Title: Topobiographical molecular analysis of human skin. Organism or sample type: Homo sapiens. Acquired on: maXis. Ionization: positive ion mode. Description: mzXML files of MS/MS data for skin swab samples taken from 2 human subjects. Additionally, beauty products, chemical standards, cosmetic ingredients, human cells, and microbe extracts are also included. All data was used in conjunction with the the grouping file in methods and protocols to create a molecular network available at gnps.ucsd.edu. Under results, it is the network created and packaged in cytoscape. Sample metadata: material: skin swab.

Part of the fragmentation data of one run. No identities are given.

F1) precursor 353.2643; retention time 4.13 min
ProductMz	RelativeIntensity %
101.061	43.9
119.088	42.1
171.033	50.9
188.096	50.9
235.101	45.6
241.099	61.4
279.200	45.6
315.159	45.6
331.207	43.9
351.214	100.0

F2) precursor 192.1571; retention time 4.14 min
ProductMz	RelativeIntensity %
91.055	14.3
92.064	15.9
105.033	40.6
106.079	15.9
107.088	14.8
118.069	18.1
119.050	100.0
120.051	30.2
135.115	50.5
164.036	17.0

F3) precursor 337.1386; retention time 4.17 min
ProductMz	RelativeIntensity %
105.035	31.0
118.077	29.9
149.129	28.7
150.063	28.7
179.117	29.9
181.116	32.2
207.108	32.2
259.175	31.0
275.134	31.0
335.218	100.0

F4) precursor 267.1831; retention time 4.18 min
ProductMz	RelativeIntensity %
106.075	54.8
107.086	100.0
133.061	54.8
160.989	59.5
165.089	78.6
167.144	66.7
181.062	59.5
228.043	57.2
232.134	54.8
265.138	88.1

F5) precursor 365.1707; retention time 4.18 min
ProductMz	RelativeIntensity %
131.087	62.4
167.070	29.4
203.068	28.2
215.017	30.6
243.091	41.2
255.085	29.4
256.096	33.0
332.207	34.1
347.191	29.4
363.218	100.0

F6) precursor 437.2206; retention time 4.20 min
ProductMz	RelativeIntensity %
142.082	11.2
181.052	13.1
189.093	12.5
235.129	28.9
236.135	10.3
317.134	27.1
377.155	100.0
378.162	28.3
435.174	11.2
435.269	60.2

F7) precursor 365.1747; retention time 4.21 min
ProductMz	RelativeIntensity %
141.061	54.3
151.097	60.9
209.099	56.5
211.132	63.0
249.142	78.2
267.097	56.5
285.134	54.3
363.146	58.7
363.177	56.5
363.209	100.0

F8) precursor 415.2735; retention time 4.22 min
ProductMz	RelativeIntensity %
107.087	14.4
125.096	58.7
153.087	13.4
171.103	56.1
189.113	39.0
209.116	12.8
227.128	100.0
228.135	12.5
235.131	11.8
397.223	33.1

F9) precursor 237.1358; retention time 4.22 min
ProductMz	RelativeIntensity %
97.064	11.2
105.034	36.8
112.017	5.9
115.074	18.8
117.092	9.2
149.056	5.7
163.075	100.0
164.080	10.6
209.051	11.5
227.059	11.0

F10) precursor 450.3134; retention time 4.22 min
ProductMz	RelativeIntensity %
107.085	10.4
171.104	8.2
227.126	65.3
228.130	18.0
245.138	100.0
246.140	10.2
397.221	26.9
398.229	8.0
415.232	85.6
416.235	17.0

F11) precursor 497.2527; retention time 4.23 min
ProductMz	RelativeIntensity %
131.087	9.8
156.110	9.1
239.118	7.6
259.093	69.5
259.166	9.8
260.094	9.3
261.109	100.0
262.115	8.1
379.287	7.6
477.149	9.3

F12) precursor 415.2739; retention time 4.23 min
ProductMz	RelativeIntensity %
125.096	29.4
143.104	15.4
171.100	58.6
172.107	14.2
189.112	24.1
227.128	100.0
228.129	12.6
261.111	17.0
397.221	22.3
398.223	13.0

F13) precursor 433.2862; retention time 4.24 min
ProductMz	RelativeIntensity %
125.098	12.1
189.115	7.6
227.128	84.1
228.131	7.2
245.138	100.0
246.143	14.3
397.223	26.3
398.222	8.4
415.231	55.2
416.232	17.3

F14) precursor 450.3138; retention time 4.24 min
ProductMz	RelativeIntensity %
107.084	10.2
171.099	7.6
183.113	8.5
227.128	48.8
245.139	100.0
246.141	13.3
333.147	8.7
397.221	27.7
415.233	48.2
416.233	10.6

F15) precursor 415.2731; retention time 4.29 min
ProductMz	RelativeIntensity %
125.096	47.0
143.105	15.1
171.101	61.8
189.111	34.3
227.127	100.0
228.131	26.3
235.134	21.5
245.137	24.3
379.253	14.0
397.226	45.0

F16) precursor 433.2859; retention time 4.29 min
ProductMz	RelativeIntensity %
171.101	17.7
189.111	9.6
227.127	100.0
228.131	11.5
245.138	56.8
397.222	43.7
398.223	9.6
415.232	91.5
416.236	27.7
417.237	7.2

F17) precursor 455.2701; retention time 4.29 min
ProductMz	RelativeIntensity %
172.043	54.2
183.139	58.4
231.059	100.0
234.111	56.3
246.071	56.3
253.145	52.1
261.113	79.2
327.224	60.4
402.323	54.2
453.286	66.6

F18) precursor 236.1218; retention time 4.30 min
ProductMz	RelativeIntensity %
105.033	63.1
141.087	7.9
163.074	100.0
181.089	9.3
209.050	15.2
212.949	9.7
215.040	8.3
222.089	10.7
234.085	15.5
234.115	10.3

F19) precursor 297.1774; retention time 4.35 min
ProductMz	RelativeIntensity %
107.049	100.0
108.051	16.2
127.111	6.9
133.064	13.0
159.080	7.7
165.127	6.9
215.119	7.2
245.092	7.7
256.121	7.7
277.216	13.6

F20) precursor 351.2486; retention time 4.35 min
ProductMz	RelativeIntensity %
106.077	80.0
151.097	77.1
173.130	80.0
227.089	74.3
259.044	71.4
263.198	71.4
280.166	74.3
291.114	80.0
322.180	80.0
349.202	100.0

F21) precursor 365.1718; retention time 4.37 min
ProductMz	RelativeIntensity %
104.999	24.5
126.100	26.5
130.076	23.5
220.247	25.5
253.132	24.5
337.117	29.4
345.198	35.3
363.164	100.0
363.208	30.4
363.254	36.3

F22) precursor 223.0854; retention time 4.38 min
ProductMz	RelativeIntensity %
97.054	8.6
106.046	9.3
133.013	13.9
135.081	12.2
191.001	17.2
191.031	9.6
193.100	10.6
207.033	100.0
208.033	12.9
209.013	12.2

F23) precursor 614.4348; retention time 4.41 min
ProductMz	RelativeIntensity %
145.049	9.6
163.062	22.2
237.219	14.6
243.151	8.9
255.233	100.0
256.234	18.1
273.240	20.0
274.241	10.0
293.176	10.2
343.179	12.2

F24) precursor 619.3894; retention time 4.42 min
ProductMz	RelativeIntensity %
133.089	28.5
159.123	22.2
203.054	26.4
245.067	24.3
337.103	31.2
337.161	25.0
352.214	22.9
365.132	58.3
421.265	29.2
457.280	100.0

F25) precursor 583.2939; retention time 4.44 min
ProductMz	RelativeIntensity %
102.067	48.3
133.083	100.0
141.071	51.7
143.088	58.3
146.091	45.0
173.133	46.7
523.211	66.6
580.351	51.7
581.310	81.7
581.359	75.0

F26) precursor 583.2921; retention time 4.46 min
ProductMz	RelativeIntensity %
135.077	65.9
145.107	68.2
155.084	97.7
261.115	79.6
265.146	70.4
361.665	75.0
562.336	84.1
581.313	75.0
581.361	100.0
583.300	97.7

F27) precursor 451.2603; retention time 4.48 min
ProductMz	RelativeIntensity %
91.050	29.0
146.037	29.0
153.089	28.0
191.097	31.2
219.150	30.1
261.107	45.2
342.126	32.3
391.158	31.2
449.176	76.3
449.252	100.0

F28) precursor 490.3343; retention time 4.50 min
ProductMz	RelativeIntensity %
145.068	10.8
147.047	30.3
189.094	13.9
191.072	10.6
233.123	14.1
235.100	21.1
365.198	100.0
366.204	10.6
367.201	13.1
469.244	13.6

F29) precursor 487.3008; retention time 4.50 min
ProductMz	RelativeIntensity %
145.066	23.9
147.046	41.8
189.090	19.8
227.128	44.4
245.137	28.4
277.148	17.5
299.153	17.5
365.199	100.0
366.203	23.5
469.244	41.0

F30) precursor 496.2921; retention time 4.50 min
ProductMz	RelativeIntensity %
134.105	10.3
143.106	9.9
147.077	9.5
197.055	9.5
222.955	9.9
247.079	11.1
261.110	100.0
337.118	9.5
384.105	10.7
493.302	13.5

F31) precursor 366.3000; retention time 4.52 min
ProductMz	RelativeIntensity %
105.070	54.2
109.063	39.0
136.071	39.0
165.087	45.8
182.059	39.0
197.047	40.7
269.180	42.4
273.257	40.7
319.137	55.9
348.250	100.0

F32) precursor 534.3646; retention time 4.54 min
ProductMz	RelativeIntensity %
103.021	23.0
145.067	11.4
147.047	47.7
191.073	27.3
233.118	8.8
235.096	21.3
367.177	16.6
409.225	100.0
410.227	19.3
411.228	8.8

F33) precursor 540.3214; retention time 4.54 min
ProductMz	RelativeIntensity %
125.070	89.7
191.144	86.2
205.124	93.1
209.133	93.1
341.968	96.6
353.095	93.1
420.690	89.7
487.334	89.7
504.322	100.0
538.317	93.1

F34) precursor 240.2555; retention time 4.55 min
ProductMz	RelativeIntensity %
105.034	43.6
106.038	10.0
123.043	6.1
153.086	5.6
163.076	100.0
164.077	14.9
184.182	5.4
200.126	5.6
217.109	5.6
223.166	5.6

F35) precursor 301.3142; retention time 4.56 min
ProductMz	RelativeIntensity %
108.995	5.2
113.062	6.2
121.101	7.0
123.115	6.3
138.059	4.0
217.054	4.3
240.231	100.0
241.234	20.1
255.109	7.4
281.049	4.4

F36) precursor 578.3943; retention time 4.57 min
ProductMz	RelativeIntensity %
147.046	41.0
191.073	45.3
235.098	23.5
261.110	28.1
279.122	25.2
337.107	62.5
441.214	20.9
453.248	100.0
454.252	27.2
455.247	18.1

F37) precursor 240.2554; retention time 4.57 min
ProductMz	RelativeIntensity %
105.033	62.5
121.100	8.3
123.079	8.6
123.119	8.6
127.077	8.3
139.109	9.6
156.077	9.3
163.076	100.0
164.080	12.6
231.112	9.6

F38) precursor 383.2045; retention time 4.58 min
ProductMz	RelativeIntensity %
264.131	53.8
281.102	40.0
282.107	44.6
323.148	100.0
333.193	38.4
351.212	56.9
365.103	38.4
365.228	58.4
367.210	50.8
381.188	90.7

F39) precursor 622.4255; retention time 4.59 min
ProductMz	RelativeIntensity %
103.022	11.4
145.066	10.7
147.048	40.1
149.045	12.0
191.071	29.2
235.100	17.6
279.123	12.7
383.164	16.0
497.278	100.0
498.283	36.1

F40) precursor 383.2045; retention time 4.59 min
ProductMz	RelativeIntensity %
162.106	72.2
163.074	97.3
174.002	66.7
181.052	63.9
246.149	66.7
270.160	77.8
278.143	69.4
296.102	91.7
323.148	100.0
348.195	69.4

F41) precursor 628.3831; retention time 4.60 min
ProductMz	RelativeIntensity %
87.046	61.9
111.078	100.0
149.059	66.7
183.091	59.5
227.139	61.9
297.172	73.8
337.104	81.0
495.099	71.4
499.737	61.9
508.770	69.1

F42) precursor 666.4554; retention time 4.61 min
ProductMz	RelativeIntensity %
103.019	20.4
147.047	74.7
148.043	20.4
235.100	31.1
279.126	24.9
281.128	29.3
337.100	18.7
365.197	17.8
541.302	100.0
542.306	41.4

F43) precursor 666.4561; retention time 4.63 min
ProductMz	RelativeIntensity %
103.020	43.1
105.069	32.2
147.048	66.7
189.092	39.7
191.073	50.6
235.096	43.7
337.104	44.2
365.133	28.7
541.303	100.0
542.301	36.8

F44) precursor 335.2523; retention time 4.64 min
ProductMz	RelativeIntensity %
105.069	42.1
149.060	50.9
150.062	100.0
171.100	45.6
185.101	47.4
200.056	45.6
294.179	40.3
318.163	40.3
319.157	43.9
333.199	84.1

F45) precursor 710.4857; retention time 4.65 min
ProductMz	RelativeIntensity %
103.021	37.7
121.032	24.5
147.047	77.3
191.141	23.4
235.100	28.7
265.141	24.5
338.109	23.4
365.135	89.2
543.285	30.5
585.332	100.0

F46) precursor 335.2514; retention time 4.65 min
ProductMz	RelativeIntensity %
105.035	70.0
129.051	72.5
144.076	77.5
150.064	87.5
163.158	65.0
165.094	100.0
195.173	62.5
286.122	67.5
301.043	65.0
304.201	65.0

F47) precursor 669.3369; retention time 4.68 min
ProductMz	RelativeIntensity %
129.064	93.5
143.089	67.4
147.047	80.4
154.078	100.0
169.103	84.8
185.095	65.2
234.171	78.3
264.106	65.2
467.765	69.6
667.367	80.4

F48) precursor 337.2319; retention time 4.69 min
ProductMz	RelativeIntensity %
105.031	11.6
125.026	11.2
137.024	13.1
149.100	8.1
167.110	8.5
227.116	9.7
298.052	8.5
302.210	8.5
335.145	8.5
335.219	100.0

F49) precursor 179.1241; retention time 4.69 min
ProductMz	RelativeIntensity %
105.032	40.4
105.070	21.1
115.997	22.0
117.073	22.0
123.043	100.0
143.049	21.1
146.070	21.1
160.997	24.8
161.062	24.8
161.095	43.1

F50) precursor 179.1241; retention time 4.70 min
ProductMz	RelativeIntensity %
97.991	32.9
105.033	36.4
105.052	17.5
123.045	100.0
129.019	29.4
139.080	17.5
148.068	18.2
157.050	18.2
161.095	49.0
173.070	17.5

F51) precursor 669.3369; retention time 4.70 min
ProductMz	RelativeIntensity %
131.085	70.0
141.068	100.0
167.084	92.5
169.103	90.0
241.773	75.0
316.286	85.0
419.903	75.0
541.046	82.5
609.271	72.5
652.054	77.5

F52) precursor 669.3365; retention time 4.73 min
ProductMz	RelativeIntensity %
93.070	66.7
155.078	95.6
169.103	100.0
185.091	86.7
227.140	75.6
316.284	66.7
337.117	77.8
483.282	62.3
666.376	64.4
667.247	66.7

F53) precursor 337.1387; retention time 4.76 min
ProductMz	RelativeIntensity %
93.045	24.7
175.056	24.7
209.168	34.4
229.191	24.7
234.105	31.2
253.110	28.0
275.196	25.8
293.226	28.0
335.182	100.0
335.218	61.3

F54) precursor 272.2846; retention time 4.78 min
ProductMz	RelativeIntensity %
105.039	14.8
121.098	13.4
149.056	13.8
163.151	9.4
183.176	11.1
224.237	19.1
236.236	12.4
253.177	13.8
254.248	100.0
255.249	47.3

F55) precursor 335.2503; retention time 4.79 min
ProductMz	RelativeIntensity %
105.036	46.7
113.061	27.2
149.058	92.4
150.060	51.1
184.044	28.3
200.050	27.2
260.133	27.2
290.891	27.2
315.075	29.3
333.201	100.0

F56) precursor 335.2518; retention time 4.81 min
ProductMz	RelativeIntensity %
105.032	40.4
110.062	30.3
149.061	100.0
149.090	41.5
150.063	78.6
151.066	37.1
167.102	37.1
267.149	30.3
316.282	55.0
333.199	64.0

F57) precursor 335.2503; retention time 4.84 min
ProductMz	RelativeIntensity %
105.031	64.1
149.060	100.0
150.067	59.4
151.066	37.5
218.004	42.2
289.218	36.0
300.074	40.6
316.284	51.6
325.202	50.0
333.200	46.9

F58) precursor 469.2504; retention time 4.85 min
ProductMz	RelativeIntensity %
105.069	65.0
119.085	38.8
147.117	43.7
261.106	57.5
375.136	40.0
387.190	40.0
409.183	100.0
410.185	53.7
449.288	45.0
467.268	37.5

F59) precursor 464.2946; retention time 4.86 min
ProductMz	RelativeIntensity %
91.054	11.1
105.072	29.6
119.085	20.1
147.117	100.0
148.121	10.2
205.114	10.5
267.164	12.1
327.180	15.9
387.199	37.6
388.204	13.4

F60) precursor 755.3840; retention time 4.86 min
ProductMz	RelativeIntensity %
129.071	100.0
171.116	64.7
195.121	100.0
313.178	74.5
337.165	64.7
373.199	60.8
395.189	78.5
417.248	64.7
701.759	70.6
753.467	70.6

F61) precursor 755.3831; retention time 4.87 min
ProductMz	RelativeIntensity %
128.065	64.4
131.085	100.0
167.096	62.2
194.102	62.2
395.174	62.2
455.204	84.4
581.321	62.2
695.277	77.7
721.394	64.4
735.398	64.4

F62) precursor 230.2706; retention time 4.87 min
ProductMz	RelativeIntensity %
95.049	48.0
109.061	52.0
109.098	52.0
124.063	58.0
129.051	46.0
139.054	50.0
149.061	76.0
164.939	52.0
173.086	46.0
228.267	100.0

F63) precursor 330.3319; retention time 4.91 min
ProductMz	RelativeIntensity %
105.034	15.3
119.084	6.1
121.100	6.3
149.060	100.0
149.100	5.2
150.063	12.4
251.202	8.4
293.220	6.1
294.278	20.7
312.288	6.0

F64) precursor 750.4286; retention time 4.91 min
ProductMz	RelativeIntensity %
129.069	35.1
195.116	45.0
196.121	37.8
313.176	61.3
373.202	47.8
613.287	100.0
614.294	47.8
673.303	53.2
674.312	33.3
750.435	34.2

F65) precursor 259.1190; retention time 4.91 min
ProductMz	RelativeIntensity %
125.061	63.4
139.077	100.0
164.076	75.6
171.036	53.6
187.064	68.3
188.074	70.7
195.103	65.8
234.121	61.0
243.228	61.0
247.092	61.0

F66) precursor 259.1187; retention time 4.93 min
ProductMz	RelativeIntensity %
113.057	63.6
143.099	65.9
150.007	52.3
163.072	72.7
164.082	75.0
178.084	54.6
223.172	100.0
225.145	84.1
239.158	56.8
257.254	54.6

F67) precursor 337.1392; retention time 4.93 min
ProductMz	RelativeIntensity %
121.065	63.2
149.066	63.2
177.071	71.1
191.149	65.8
210.121	63.2
251.083	60.6
277.077	100.0
295.155	68.4
321.168	63.2
335.224	97.4

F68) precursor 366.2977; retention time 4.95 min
ProductMz	RelativeIntensity %
109.109	12.0
139.077	11.6
166.085	10.7
212.127	12.4
213.132	11.1
251.128	10.7
304.235	13.8
310.198	12.9
348.253	100.0
349.254	33.3

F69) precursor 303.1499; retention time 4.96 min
ProductMz	RelativeIntensity %
111.084	33.8
113.093	32.4
121.065	35.3
149.062	100.0
155.145	32.4
163.078	36.8
181.054	32.4
238.099	33.8
244.097	36.8
255.196	44.1

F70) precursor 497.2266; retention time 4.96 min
ProductMz	RelativeIntensity %
141.089	61.3
184.087	41.9
204.083	45.2
245.145	41.9
261.109	100.0
270.101	48.4
295.059	40.3
463.296	58.1
477.339	41.9
479.339	58.1

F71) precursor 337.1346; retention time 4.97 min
ProductMz	RelativeIntensity %
163.072	23.1
166.959	19.7
203.189	23.9
217.165	20.5
241.124	23.1
253.079	23.1
281.352	22.2
299.158	20.5
331.182	36.7
335.215	100.0

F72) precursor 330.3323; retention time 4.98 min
ProductMz	RelativeIntensity %
105.032	38.3
125.096	15.8
149.060	100.0
171.103	15.4
192.118	9.8
264.264	14.7
294.279	76.9
295.281	27.4
311.223	9.8
312.288	16.8

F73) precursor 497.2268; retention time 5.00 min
ProductMz	RelativeIntensity %
95.084	20.9
105.033	29.5
121.100	24.8
127.078	24.0
213.181	24.8
261.108	100.0
262.114	24.8
336.150	22.5
445.337	24.0
463.301	24.8

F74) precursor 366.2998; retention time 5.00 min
ProductMz	RelativeIntensity %
109.103	7.0
152.047	7.0
198.061	7.6
207.137	7.3
229.197	7.6
237.152	9.1
273.096	7.3
348.254	100.0
349.255	31.3
350.253	11.9

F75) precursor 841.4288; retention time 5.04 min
ProductMz	RelativeIntensity %
131.083	100.0
155.083	78.0
157.102	78.0
179.085	74.0
221.133	66.0
231.141	74.0
362.192	98.0
402.227	72.0
481.220	96.0
839.371	68.0

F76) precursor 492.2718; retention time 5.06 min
ProductMz	RelativeIntensity %
105.033	62.5
117.090	54.3
149.028	17.6
149.060	100.0
163.075	33.0
193.086	49.1
194.094	19.8
205.121	15.4
265.104	21.7
341.100	65.5

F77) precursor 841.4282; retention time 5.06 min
ProductMz	RelativeIntensity %
95.047	60.0
115.050	60.0
167.086	54.5
171.082	72.7
171.114	54.5
187.110	70.9
327.861	54.5
481.227	72.7
541.247	100.0
542.245	60.0

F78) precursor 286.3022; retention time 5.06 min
ProductMz	RelativeIntensity %
105.031	5.8
109.103	6.1
113.095	6.1
121.102	6.8
238.256	6.1
239.255	11.2
250.252	7.0
255.161	5.8
268.262	100.0
269.269	17.0

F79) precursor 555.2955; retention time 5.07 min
ProductMz	RelativeIntensity %
105.070	57.1
107.085	65.1
117.072	100.0
128.065	65.1
131.086	58.7
144.093	71.4
173.130	69.8
406.654	46.0
553.301	50.8
553.341	61.9

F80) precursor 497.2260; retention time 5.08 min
ProductMz	RelativeIntensity %
105.034	25.9
155.108	33.0
193.127	51.8
261.109	100.0
262.117	26.8
385.173	25.9
443.315	25.9
465.283	32.2
479.295	29.5
495.260	28.6

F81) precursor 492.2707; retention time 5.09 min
ProductMz	RelativeIntensity %
105.034	39.8
119.089	16.2
149.023	49.0
149.060	16.2
163.074	100.0
164.078	14.5
237.074	18.7
295.119	18.3
369.127	17.4
489.276	17.8

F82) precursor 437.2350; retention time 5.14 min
ProductMz	RelativeIntensity %
109.065	38.8
110.072	37.3
147.081	37.3
200.109	40.3
215.183	38.8
285.198	38.8
287.091	40.3
425.237	43.3
435.275	100.0
437.241	77.6

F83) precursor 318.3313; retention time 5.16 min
ProductMz	RelativeIntensity %
106.038	8.3
111.078	8.3
131.048	8.0
149.058	16.9
194.085	8.3
252.263	8.3
282.274	17.9
283.284	11.5
300.290	24.6
316.322	100.0

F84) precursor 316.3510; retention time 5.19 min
ProductMz	RelativeIntensity %
105.033	21.1
106.025	5.6
149.059	100.0
150.062	17.7
215.078	5.4
279.236	9.3
280.234	6.2
281.210	8.0
283.192	9.7
296.150	6.0

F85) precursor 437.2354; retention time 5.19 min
ProductMz	RelativeIntensity %
121.037	27.1
143.083	16.1
204.191	16.1
215.061	16.8
217.098	16.1
257.083	17.4
277.197	17.4
361.695	16.8
417.304	20.0
435.287	100.0

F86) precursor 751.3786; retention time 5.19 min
ProductMz	RelativeIntensity %
125.057	7.4
125.097	7.4
373.236	9.1
407.239	10.9
411.245	8.8
433.227	15.0
437.195	100.0
438.199	45.3
516.157	10.9
681.891	7.6

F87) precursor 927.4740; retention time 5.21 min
ProductMz	RelativeIntensity %
167.087	40.9
169.102	33.3
179.085	45.3
181.102	27.0
191.086	28.3
305.186	30.8
567.251	40.2
923.007	100.0
924.015	51.6
925.374	28.9

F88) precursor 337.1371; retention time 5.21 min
ProductMz	RelativeIntensity %
109.105	12.4
153.128	13.4
187.064	11.9
210.112	12.4
226.828	12.4
235.004	12.4
246.121	11.9
285.910	12.4
314.048	12.9
335.220	100.0

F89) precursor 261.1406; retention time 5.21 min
ProductMz	RelativeIntensity %
106.038	50.9
108.052	45.3
125.099	43.4
139.030	45.3
155.046	43.4
179.106	45.3
185.049	45.3
207.085	45.3
225.184	45.3
243.207	100.0

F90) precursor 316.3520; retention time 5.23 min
ProductMz	RelativeIntensity %
105.034	53.4
106.049	23.1
149.060	100.0
150.061	15.0
163.073	19.8
211.216	11.7
263.194	10.5
279.231	17.7
281.211	23.1
282.221	13.5

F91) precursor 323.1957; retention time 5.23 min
ProductMz	RelativeIntensity %
105.071	12.1
128.061	11.5
147.084	14.4
151.074	11.8
175.074	11.5
176.085	17.5
189.066	13.5
259.164	18.9
321.108	100.0
321.206	17.2

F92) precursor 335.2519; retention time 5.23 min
ProductMz	RelativeIntensity %
105.037	69.1
106.033	90.9
107.091	45.5
120.089	43.6
129.069	45.5
149.059	74.6
150.062	80.0
211.029	47.3
240.979	49.1
333.208	100.0

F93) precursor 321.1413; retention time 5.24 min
ProductMz	RelativeIntensity %
117.068	70.6
120.907	85.3
155.085	79.5
163.082	76.5
177.090	91.2
189.093	73.5
235.168	73.5
279.147	73.5
293.122	76.5
319.185	100.0

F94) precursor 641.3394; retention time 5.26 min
ProductMz	RelativeIntensity %
95.088	34.4
117.073	43.8
121.102	44.8
129.073	42.7
131.084	38.6
157.103	43.8
199.146	100.0
260.181	36.5
401.179	34.4
621.410	36.5

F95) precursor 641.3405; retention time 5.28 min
ProductMz	RelativeIntensity %
105.070	100.0
129.071	47.4
142.082	55.1
157.101	56.4
331.106	51.3
335.219	57.7
337.102	47.4
560.279	53.9
581.261	65.4
609.339	50.0

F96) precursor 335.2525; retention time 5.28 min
ProductMz	RelativeIntensity %
105.032	58.1
106.035	38.7
132.063	41.9
149.060	100.0
157.082	38.7
221.068	41.9
261.106	46.8
295.223	41.9
313.210	43.5
333.201	83.9

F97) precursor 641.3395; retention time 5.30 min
ProductMz	RelativeIntensity %
91.054	100.0
105.070	47.1
119.091	69.1
129.072	47.1
208.146	48.5
331.178	50.0
521.235	48.5
562.270	47.1
581.257	69.1
639.364	52.9

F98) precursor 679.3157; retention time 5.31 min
ProductMz	RelativeIntensity %
127.041	7.8
337.106	58.5
338.106	9.8
365.136	100.0
365.182	9.8
366.138	25.4
366.235	10.9
367.201	10.7
537.320	7.8
630.369	8.4

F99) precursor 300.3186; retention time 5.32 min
ProductMz	RelativeIntensity %
149.135	3.2
165.171	2.4
207.145	3.4
252.266	14.1
253.267	2.7
264.268	2.6
281.213	3.2
282.214	3.2
282.279	100.0
283.282	17.8

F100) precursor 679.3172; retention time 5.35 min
ProductMz	RelativeIntensity %
200.123	6.3
331.127	5.9
337.104	45.2
338.109	13.8
362.195	7.9
363.178	11.6
365.137	100.0
366.137	30.2
367.136	10.8
421.371	6.9
